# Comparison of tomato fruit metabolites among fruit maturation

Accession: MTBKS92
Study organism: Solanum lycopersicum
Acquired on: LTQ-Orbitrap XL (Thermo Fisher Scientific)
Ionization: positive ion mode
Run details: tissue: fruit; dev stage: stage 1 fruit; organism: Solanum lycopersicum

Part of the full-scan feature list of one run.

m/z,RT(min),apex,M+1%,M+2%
588.759,25.00,1.4e5,63,-
543.776,25.00,1.0e5,46,-
1018.697,25.00,8.9e4,-,-
897.968,25.00,7.9e4,-,-
1173.957,25.00,7.8e4,-,-
1273.289,25.00,7.3e4,-,-
383.165,25.00,5.5e4,-,-
558.762,25.00,4.8e4,-,-
565.761,25.02,3.1e5,48,-
557.774,25.02,2.9e5,56,-
318.709,25.02,2.3e5,45,-
960.516,25.02,1.9e5,44,19
568.765,25.02,1.4e5,61,-
1174.033,25.02,1.2e5,-,-
569.312,25.02,1.2e5,71,-
1101.072,25.02,1.2e5,104,-
159.103,25.02,1.2e5,-,-
199.220,25.02,1.1e5,-,-
719.377,25.02,1.0e5,116,-
568.304,25.02,9.8e4,54,-
1175.574,25.02,9.0e4,-,-
551.763,25.02,8.6e4,-,-
577.661,25.02,6.2e4,-,-
457.167,25.02,6.0e4,-,-
580.770,25.02,4.6e4,-,-
138.950,25.02,3.6e4,-,-
532.786,25.04,3.2e5,65,-
573.238,25.04,1.7e5,110,-
725.052,25.04,1.7e5,156,-
118.397,25.04,1.6e5,-,-
592.314,25.04,1.4e5,58,-
377.507,25.04,1.2e5,50,-
121.619,25.04,1.1e5,-,-
138.824,25.04,6.8e4,-,-
574.761,25.04,4.9e4,-,-
273.141,25.04,4.2e4,-,-
559.241,25.04,4.2e4,-,-
159.354,25.04,3.7e4,-,-
384.730,25.06,3.2e5,48,-
1096.066,25.06,2.4e5,113,-
768.453,25.06,2.0e5,36,-
1078.563,25.06,1.4e5,101,-
636.464,25.06,9.8e4,-,-
555.257,25.06,6.2e4,-,-
739.426,25.08,1.5e5,41,-
1081.567,25.08,6.8e4,171,-
819.364,25.08,4.1e4,-,-
554.768,25.08,3.6e4,-,-
715.049,25.10,1.4e5,112,-
1083.559,25.12,6.6e4,-,-
709.708,25.14,1.1e5,94,-
1049.559,25.14,9.0e4,-,-
1067.063,25.16,3.1e5,-,-
1050.061,25.16,2.2e5,-,-
705.717,25.16,2.1e5,132,-
700.041,25.16,2.0e5,71,-
457.140,25.16,2.0e5,-,-
1065.061,25.16,1.9e5,-,-
460.272,25.16,1.9e5,-,-
100.279,25.16,1.7e5,-,-
1072.571,25.16,1.2e5,-,-
577.701,25.16,1.2e5,-,-
577.728,25.16,8.1e4,-,-
463.209,25.16,8.0e4,-,-
325.119,25.18,2.9e5,-,-
636.020,25.18,2.9e5,95,-
560.258,25.18,2.5e5,-,-
356.730,25.18,2.1e5,-,-
540.264,25.18,2.0e5,-,-
968.533,25.18,1.6e5,114,-
577.562,25.18,1.6e5,-,-
526.367,25.18,1.2e5,-,-
577.637,25.18,1.0e5,-,-
325.094,25.18,9.1e4,-,-
325.085,25.18,7.8e4,-,-
547.348,25.18,7.8e4,-,-
560.760,25.18,7.1e4,-,-
552.269,25.18,6.9e4,-,-
295.094,25.20,3.1e5,-,-
578.530,25.20,2.3e5,-,-
325.103,25.20,1.7e5,-,-
1034.736,25.20,1.6e5,-,-
577.686,25.20,1.6e5,-,-
697.051,25.20,1.6e5,-,-
577.748,25.20,1.5e5,-,-
526.232,25.20,1.5e5,-,-
1034.360,25.20,1.5e5,144,-
577.760,25.20,1.5e5,-,-
114.948,25.20,1.5e5,-,-
577.606,25.20,1.4e5,-,-
526.359,25.20,1.4e5,-,-
217.071,25.20,1.2e5,-,-
295.075,25.20,1.0e5,-,-
579.498,25.20,9.9e4,-,-
298.110,25.20,9.9e4,-,-
1034.407,25.22,3.2e5,-,-
646.024,25.22,2.9e5,82,-
1043.067,25.22,2.6e5,89,-
526.342,25.22,2.4e5,49,-
1034.375,25.22,2.2e5,-,-
526.241,25.22,2.1e5,60,-
363.830,25.22,1.6e5,-,-
529.759,25.22,1.4e5,-,-
295.123,25.22,1.3e5,-,-
307.102,25.22,1.1e5,-,-
1026.870,25.22,1.1e5,-,-
552.762,25.22,8.1e4,-,-
327.493,25.24,2.9e5,-,-
258.890,25.24,2.8e5,-,-
576.377,25.24,2.7e5,53,-
745.854,25.24,2.7e5,82,-
358.506,25.24,2.1e5,-,-
528.800,25.24,1.5e5,-,-
707.675,25.24,1.5e5,-,-
189.781,25.24,1.4e5,-,-
128.042,25.24,7.3e4,-,-
189.732,25.26,3.0e5,-,-
144.852,25.26,2.9e5,-,-
539.301,25.26,2.9e5,55,-
189.746,25.26,2.8e5,-,-
577.719,25.26,2.6e5,-,-
1035.666,25.26,2.5e5,-,-
189.720,25.26,2.5e5,-,-
189.757,25.26,2.5e5,-,-
189.742,25.26,2.4e5,-,-
295.119,25.26,2.2e5,-,-
577.615,25.26,2.2e5,-,-
527.518,25.26,2.1e5,-,-
189.716,25.26,2.1e5,-,-
189.765,25.26,2.0e5,-,-
1034.307,25.26,2.0e5,180,-
346.955,25.26,1.9e5,-,-
189.769,25.26,1.9e5,-,-
680.032,25.26,1.9e5,-,-
1034.326,25.26,1.9e5,265,-
913.304,25.26,1.8e5,-,-
189.773,25.26,1.8e5,-,-
581.648,25.26,1.7e5,-,-
414.319,25.26,1.7e5,-,-
577.357,25.26,1.6e5,-,-
104.088,25.26,1.6e5,-,-
598.806,25.26,1.5e5,-,-
1034.812,25.26,1.5e5,-,-
313.113,25.26,1.4e5,-,-
527.769,25.26,1.4e5,-,-
198.433,25.26,1.4e5,-,-
189.695,25.26,1.3e5,-,-
578.152,25.26,1.3e5,102,-
199.238,25.26,1.3e5,-,-
551.768,25.26,1.3e5,-,-
189.789,25.26,1.2e5,-,-
189.692,25.26,1.2e5,-,-
1034.229,25.26,1.2e5,-,-
189.794,25.26,1.0e5,-,-
474.345,25.26,1.0e5,-,-
199.141,25.26,1.0e5,-,-
691.710,25.26,1.0e5,-,-
116.042,25.26,9.0e4,-,-
529.108,25.26,6.9e4,-,-
199.301,25.26,6.8e4,-,-
363.496,25.28,2.7e5,-,-
725.453,25.28,2.6e5,85,-
589.197,25.28,2.4e5,-,-
526.758,25.28,1.9e5,-,-
189.703,25.28,1.7e5,-,-
577.293,25.28,1.6e5,147,-
577.338,25.28,1.4e5,-,-
312.129,25.28,1.4e5,-,-
577.330,25.28,1.3e5,-,-
578.164,25.28,1.3e5,-,-
1034.677,25.30,3.2e5,50,-
189.736,25.30,2.7e5,-,-
577.419,25.30,2.3e5,-,-
1035.429,25.30,2.0e5,-,-
579.354,25.30,1.9e5,-,-
698.358,25.30,1.9e5,101,-
295.083,25.30,1.4e5,-,-
1034.952,25.30,1.1e5,-,-
1035.374,25.30,1.0e5,-,-
1052.564,25.30,1.0e5,-,-
277.092,25.32,3.2e5,-,-
577.481,25.32,2.8e5,-,-
711.361,25.32,2.5e5,-,-
189.754,25.32,2.4e5,-,-
527.268,25.32,2.3e5,-,-
417.339,25.32,2.1e5,-,-
743.467,25.32,1.8e5,-,-
1035.655,25.32,1.8e5,-,-
437.243,25.32,1.7e5,-,-
416.372,25.32,1.5e5,-,-
352.846,25.32,1.5e5,74,-
198.421,25.32,1.4e5,-,-
796.890,25.32,1.2e5,-,-
204.087,25.32,1.1e5,-,-
114.289,25.32,1.1e5,-,-
578.131,25.32,1.0e5,109,-
577.216,25.32,1.0e5,-,-
578.647,25.32,1.0e5,-,-
578.189,25.32,9.3e4,-,-
335.753,25.32,8.7e4,-,-
